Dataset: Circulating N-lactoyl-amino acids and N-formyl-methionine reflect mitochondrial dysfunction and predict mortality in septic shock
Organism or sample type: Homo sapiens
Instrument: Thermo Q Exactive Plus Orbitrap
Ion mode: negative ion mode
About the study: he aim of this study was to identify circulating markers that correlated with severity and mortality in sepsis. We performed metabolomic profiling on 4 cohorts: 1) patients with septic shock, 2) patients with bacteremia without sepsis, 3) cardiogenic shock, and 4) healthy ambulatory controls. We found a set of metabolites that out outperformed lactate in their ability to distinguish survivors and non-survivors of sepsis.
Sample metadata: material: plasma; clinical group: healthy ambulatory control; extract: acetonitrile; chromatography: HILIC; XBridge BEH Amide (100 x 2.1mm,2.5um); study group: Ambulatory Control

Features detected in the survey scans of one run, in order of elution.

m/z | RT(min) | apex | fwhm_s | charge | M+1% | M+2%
172.022 | 2.70 | 2.1e5 | 18 | - | - | -
221.035 | 2.70 | 2.0e5 | 11 | - | - | -
90.016 | 2.70 | 1.4e5 | 20 | - | - | -
90.047 | 2.70 | 1.4e5 | 10 | - | - | -
87.036 | 2.70 | 1.2e5 | 10 | - | - | -
190.994 | 2.70 | 1.1e5 | 11 | - | - | -
194.004 | 2.70 | 9.9e4 | 11 | - | - | -
215.015 | 2.70 | 9.9e4 | 15 | - | - | -
151.993 | 2.70 | 4.4e4 | 9 | - | - | -
271.077 | 2.70 | 3.6e4 | 6 | - | - | -
169.012 | 2.73 | 2.2e5 | 20 | - | - | -
96.970 | 2.73 | 1.7e5 | 11 | - | - | -
221.999 | 2.73 | 1.1e5 | 10 | - | - | -
89.991 | 2.73 | 1.1e5 | 9 | - | - | -
86.983 | 2.73 | 9.5e4 | 9 | - | - | -
98.967 | 2.73 | 7.3e4 | 13 | - | - | -
194.906 | 2.73 | 6.4e4 | 24 | - | - | -
177.041 | 2.73 | 6.1e4 | 18 | - | - | -
148.983 | 2.73 | 5.2e4 | 10 | - | - | -
117.060 | 2.73 | 5.0e4 | 24 | - | - | -
234.048 | 2.73 | 4.3e4 | 13 | - | - | -
199.038 | 2.73 | 4.2e4 | 9 | - | - | -
165.078 | 2.73 | 4.1e4 | 11 | - | - | -
325.070 | 2.73 | 3.4e4 | 5 | - | - | -
200.017 | 2.75 | 4.6e5 | 13 | - | - | -
203.027 | 2.75 | 2.3e5 | 14 | - | - | -
570.342 | 2.75 | 2.1e5 | 30 | 1 | 29 | -
125.036 | 2.75 | 1.8e5 | 8 | - | - | -
167.066 | 2.75 | 1.4e5 | 14 | - | - | -
140.047 | 2.75 | 1.1e5 | 10 | - | - | -
116.973 | 2.75 | 8.2e4 | 11 | - | - | -
243.064 | 2.75 | 5.7e4 | 9 | - | - | -
218.989 | 2.75 | 5.5e4 | 11 | - | - | -
225.009 | 2.75 | 4.6e4 | 8 | - | - | -
166.027 | 2.75 | 4.1e4 | 10 | - | - | -
94.925 | 2.75 | 3.8e4 | 8 | - | - | -
74.962 | 2.75 | 3.2e4 | 6 | - | - | -
348.104 | 2.75 | 3.1e4 | 6 | - | - | -
257.078 | 2.77 | 5.2e5 | 10 | 1 | 11 | -
161.046 | 2.77 | 3.5e5 | 37 | - | - | -
197.007 | 2.77 | 2.6e5 | 13 | - | - | -
133.051 | 2.77 | 2.4e5 | 8 | - | - | -
320.074 | 2.77 | 2.2e5 | 9 | - | - | -
197.022 | 2.77 | 2.0e5 | 9 | - | - | -
227.087 | 2.77 | 1.9e5 | 16 | - | - | -
127.001 | 2.77 | 1.9e5 | 16 | - | - | -
165.092 | 2.77 | 1.5e5 | 24 | - | - | -
130.011 | 2.77 | 1.4e5 | 13 | - | - | -
86.970 | 2.77 | 1.3e5 | 13 | - | - | -
203.043 | 2.77 | 1.1e5 | 9 | - | - | -
199.019 | 2.77 | 8.4e4 | 8 | - | - | -
144.967 | 2.77 | 5.9e4 | 10 | - | - | -
317.100 | 2.77 | 5.9e4 | 19 | - | - | -
147.978 | 2.77 | 5.9e4 | 10 | - | - | -
92.928 | 2.77 | 5.5e4 | 9 | - | - | -
205.035 | 2.77 | 4.4e4 | 6 | - | - | -
119.947 | 2.77 | 4.0e4 | 6 | - | - | -
215.991 | 2.77 | 4.0e4 | 10 | - | - | -
345.094 | 2.77 | 3.6e4 | 10 | - | - | -
204.051 | 2.77 | 3.1e4 | 8 | - | - | -
313.025 | 2.77 | 3.1e4 | 5 | - | - | -
205.040 | 2.77 | 3.0e4 | 6 | - | - | -
143.108 | 2.79 | 7.0e5 | 15 | - | - | -
221.067 | 2.79 | 3.8e5 | 14 | 1 | 9 | -
184.098 | 2.79 | 3.7e5 | 24 | 1 | 9 | -
207.088 | 2.79 | 1.2e5 | 21 | - | - | -
125.024 | 2.79 | 5.4e4 | 48 | - | - | -
261.075 | 2.79 | 5.4e4 | 11 | - | - | -
117.051 | 2.79 | 4.9e4 | 15 | - | - | -
223.098 | 2.79 | 3.9e4 | 24 | - | - | -
281.089 | 2.79 | 3.2e4 | 11 | - | - | -
310.015 | 2.79 | 3.2e4 | 5 | - | - | -
128.035 | 2.81 | 1.9e5 | 10 | - | - | -
146.966 | 2.81 | 7.5e4 | 8 | - | - | -
349.242 | 2.81 | 5.0e4 | 24 | - | - | -
135.971 | 2.81 | 4.4e4 | 80 | - | - | -
117.098 | 2.81 | 3.9e4 | 21 | - | - | -
90.014 | 2.81 | 3.1e4 | 18 | - | - | -
99.009 | 2.83 | 2.7e5 | 25 | - | - | -
340.104 | 2.83 | 1.5e5 | 7 | - | - | -
196.047 | 2.83 | 8.0e4 | 11 | - | - | -
310.031 | 2.83 | 6.6e4 | 16 | - | - | -
122.025 | 2.83 | 6.1e4 | 8 | - | - | -
307.033 | 2.83 | 5.3e4 | 11 | - | - | -
346.124 | 2.83 | 5.2e4 | 7 | - | - | -
377.130 | 2.83 | 4.9e4 | 12 | - | - | -
553.326 | 2.83 | 4.8e4 | 21 | - | - | -
477.215 | 2.83 | 3.8e4 | 31 | - | - | -
207.051 | 2.83 | 3.1e4 | 6 | - | - | -
73.030 | 2.85 | 5.4e5 | 4 | - | - | -
77.040 | 2.85 | 2.1e5 | 6 | - | - | -
178.022 | 2.85 | 1.1e5 | 11 | - | - | -
440.133 | 2.85 | 1.1e5 | 19 | - | - | -
144.111 | 2.85 | 6.5e4 | 20 | - | - | -
178.085 | 2.85 | 6.3e4 | 9 | - | - | -
163.061 | 2.85 | 5.2e4 | 15 | - | - | -
290.078 | 2.85 | 4.7e4 | 20 | - | - | -
119.068 | 2.85 | 4.5e4 | 20 | - | - | -
185.155 | 2.85 | 2.9e4 | 11 | - | - | -
291.059 | 2.87 | 4.9e5 | 14 | 1 | 10 | -
131.071 | 2.87 | 3.7e5 | 23 | - | - | -
155.071 | 2.87 | 1.4e5 | 23 | - | - | -
263.068 | 2.87 | 6.1e4 | 16 | - | - | -
364.053 | 2.87 | 5.2e4 | 19 | - | - | -
304.023 | 2.87 | 5.0e4 | 16 | - | - | -
464.069 | 2.87 | 3.8e4 | 17 | - | - | -
416.022 | 2.87 | 3.3e4 | 24 | - | - | -
177.971 | 2.89 | 4.8e5 | 7 | - | - | -
288.049 | 2.89 | 4.4e5 | 14 | 1 | 18 | -
178.040 | 2.89 | 3.4e5 | 14 | - | - | -
395.065 | 2.89 | 2.4e5 | 17 | - | - | -
128.035 | 2.89 | 1.6e5 | 17 | - | - | -
596.106 | 2.89 | 7.8e4 | 16 | 1 | 43 | -
375.106 | 2.89 | 6.7e4 | 11 | - | - | -
243.171 | 2.89 | 5.9e4 | 14 | - | - | -
462.115 | 2.89 | 4.8e4 | 19 | - | - | -
453.024 | 2.89 | 4.6e4 | 16 | - | - | -
318.096 | 2.89 | 3.4e4 | 11 | - | - | -
73.030 | 2.91 | 5.2e5 | 10 | 1 | 6 | -
300.040 | 2.91 | 8.6e4 | 26 | - | - | -
489.090 | 2.91 | 4.5e4 | 11 | - | - | -
402.077 | 2.91 | 3.6e4 | 15 | - | - | -
266.067 | 2.91 | 3.5e4 | 9 | - | - | -
383.110 | 2.91 | 3.1e4 | 9 | - | - | -
181.070 | 2.91 | 3.0e4 | 15 | - | - | -
277.976 | 2.93 | 6.0e5 | 17 | 1 | 9 | -
129.019 | 2.93 | 5.0e5 | 7 | - | - | -
580.132 | 2.93 | 3.8e5 | 16 | 1 | 33 | -
352.016 | 2.93 | 7.4e4 | 21 | - | - | -
781.172 | 2.93 | 6.6e4 | 15 | - | - | -
241.047 | 2.93 | 5.6e4 | 19 | - | - | -
275.982 | 2.93 | 4.2e4 | 17 | - | - | -
123.057 | 2.93 | 4.2e4 | 10 | - | - | -
94.005 | 2.93 | 3.6e4 | 36 | - | - | -
514.187 | 2.93 | 3.5e4 | 15 | - | - | -
77.015 | 2.93 | 3.4e4 | 27 | - | - | -
689.379 | 2.93 | 3.4e4 | 10 | - | - | -
229.002 | 2.93 | 3.4e4 | 21 | - | - | -
663.156 | 2.93 | 3.0e4 | 7 | - | - | -
797.145 | 2.93 | 2.9e4 | 11 | - | - | -
133.051 | 2.95 | 2.7e5 | 5 | - | - | -
134.895 | 2.95 | 2.5e5 | 22 | - | - | -
313.041 | 2.95 | 4.8e4 | 19 | - | - | -
263.122 | 2.95 | 4.2e4 | 15 | - | - | -
132.075 | 2.95 | 3.6e4 | 20 | - | - | -
492.100 | 2.95 | 3.4e4 | 14 | - | - | -
541.186 | 2.95 | 3.2e4 | 15 | - | - | -
441.136 | 2.95 | 3.0e4 | 16 | - | - | -
84.009 | 2.98 | 2.3e5 | 42 | - | - | -
381.097 | 2.98 | 7.5e4 | 16 | - | - | -
119.060 | 2.98 | 5.8e4 | 21 | - | - | -
149.082 | 2.98 | 4.3e4 | 6 | - | - | -
267.109 | 2.98 | 4.1e4 | 9 | - | - | -
241.218 | 2.98 | 3.3e4 | 15 | - | - | -
77.040 | 3.00 | 2.3e5 | 9 | - | - | -
284.089 | 3.00 | 2.1e5 | 11 | 1 | 14 | -
151.061 | 3.00 | 2.0e5 | 10 | - | - | -
463.147 | 3.00 | 1.1e5 | 12 | - | - | -
111.009 | 3.00 | 9.4e4 | 28 | - | - | -
460.148 | 3.00 | 8.6e4 | 12 | - | - | -
362.119 | 3.00 | 8.4e4 | 20 | - | - | -
104.026 | 3.00 | 5.2e4 | 22 | - | - | -
417.047 | 3.00 | 3.8e4 | 16 | - | - | -
118.005 | 3.00 | 3.5e4 | 32 | - | - | -
86.983 | 3.00 | 3.4e4 | 6 | - | - | -
133.051 | 3.02 | 2.9e5 | 6 | - | - | -
118.041 | 3.02 | 1.9e5 | 17 | - | - | -
134.047 | 3.02 | 9.8e4 | 7 | - | - | -
240.026 | 3.02 | 8.8e4 | 11 | - | - | -
382.091 | 3.02 | 7.6e4 | 10 | - | - | -
216.007 | 3.02 | 6.6e4 | 20 | - | - | -
356.099 | 3.02 | 6.6e4 | 22 | - | - | -
149.046 | 3.02 | 5.2e4 | 18 | - | - | -
182.045 | 3.02 | 4.9e4 | 14 | - | - | -
106.041 | 3.04 | 7.3e4 | 38 | - | - | -
243.039 | 3.04 | 6.1e4 | 11 | - | - | -
341.109 | 3.04 | 3.9e4 | 19 | - | - | -
278.007 | 3.04 | 3.3e4 | 15 | - | - | -
114.936 | 3.04 | 3.2e4 | 40 | - | - | -
147.066 | 3.06 | 2.2e5 | 15 | - | - | -
401.073 | 3.06 | 1.4e5 | 19 | - | - | -
360.109 | 3.06 | 6.4e4 | 11 | - | - | -
276.028 | 3.06 | 6.1e4 | 19 | - | - | -
461.095 | 3.06 | 5.3e4 | 17 | - | - | -
406.145 | 3.06 | 4.9e4 | 7 | - | - | -
392.060 | 3.06 | 4.3e4 | 9 | - | - | -
172.098 | 3.06 | 3.9e4 | 11 | - | - | -
246.038 | 3.06 | 3.9e4 | 16 | - | - | -
638.090 | 3.06 | 3.5e4 | 16 | - | - | -
260.054 | 3.08 | 5.2e5 | 19 | 1 | 13 | -
262.034 | 3.08 | 1.1e5 | 20 | - | - | -
396.069 | 3.08 | 4.9e4 | 17 | - | - | -
342.057 | 3.08 | 3.5e4 | 9 | - | - | -
218.044 | 3.08 | 3.4e4 | 15 | - | - | -
495.296 | 3.08 | 2.9e4 | 6 | - | - | -
314.090 | 3.10 | 9.6e4 | 6 | - | - | -
424.188 | 3.10 | 5.1e4 | 5 | - | - | -
306.058 | 3.12 | 2.9e5 | 9 | - | - | -
111.020 | 3.12 | 2.7e5 | 5 | - | - | -
124.002 | 3.12 | 2.4e5 | 27 | - | - | -
